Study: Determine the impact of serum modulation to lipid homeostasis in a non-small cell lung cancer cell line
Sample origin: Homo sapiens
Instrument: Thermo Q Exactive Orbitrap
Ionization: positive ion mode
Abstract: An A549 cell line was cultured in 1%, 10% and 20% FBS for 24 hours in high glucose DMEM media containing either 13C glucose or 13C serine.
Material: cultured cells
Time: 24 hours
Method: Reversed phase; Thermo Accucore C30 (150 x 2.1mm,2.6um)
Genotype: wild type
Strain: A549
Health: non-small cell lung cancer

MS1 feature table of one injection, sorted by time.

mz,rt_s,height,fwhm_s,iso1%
430.913,2092,2.5e5,28,-
420.884,2092,1.5e5,32,-
280.091,2092,9.5e4,6,-
446.887,2092,7.5e4,14,-
235.074,2092,6.9e4,13,-
220.039,2098,1.7e5,3,-
280.097,2098,1.3e5,3,-
261.066,2098,1.1e5,3,-
220.039,2123,1.1e5,3,-
280.097,2126,7.3e4,6,-
280.097,2135,2.1e5,3,-
318.793,2140,1.0e5,3,-
363.790,2140,8.1e4,3,-
408.788,2140,7.3e4,3,-
280.097,2141,1.5e5,3,-
360.991,2141,1.4e5,3,-
379.014,2141,1.3e5,3,-
238.050,2141,1.1e5,4,-
337.975,2141,7.7e4,3,-
422.840,2141,7.4e4,3,-
393.066,2141,6.8e4,3,-
206.175,2147,7.1e4,3,-
220.039,2151,9.6e4,3,-
206.175,2155,2.4e5,3,-
218.175,2155,2.3e5,3,-
234.206,2155,2.0e5,3,-
236.186,2155,1.6e5,3,-
250.201,2155,1.4e5,3,-
231.170,2155,1.3e5,3,-
217.155,2155,1.3e5,3,-
204.159,2155,1.3e5,3,-
248.185,2155,1.3e5,3,-
233.186,2155,1.3e5,3,-
245.186,2155,1.3e5,5,-
216.159,2155,1.2e5,3,-
232.191,2155,1.2e5,3,-
215.175,2155,1.2e5,3,-
217.191,2155,1.2e5,3,-
264.217,2155,1.1e5,3,-
219.170,2155,1.1e5,3,-
278.232,2155,1.1e5,3,-
213.160,2155,1.0e5,3,-
230.175,2155,1.0e5,3,-
247.201,2155,9.6e4,4,-
261.217,2155,9.4e4,3,-
262.201,2155,9.3e4,3,-
248.222,2155,8.9e4,4,-
246.206,2155,8.7e4,3,-
229.191,2155,8.6e4,3,-
276.217,2155,8.5e4,3,-
232.154,2155,8.5e4,3,-
201.160,2155,8.4e4,3,-
259.201,2155,8.4e4,3,-
246.170,2155,8.3e4,3,-
260.185,2155,8.1e4,3,-
227.175,2155,8.0e4,3,-
229.155,2155,7.9e4,5,-
247.165,2155,7.9e4,4,-
243.170,2155,7.5e4,4,-
222.170,2155,7.3e4,3,-
244.190,2155,7.3e4,3,-
257.186,2155,7.3e4,4,-
202.144,2155,6.7e4,3,-
202.180,2155,6.1e4,3,-
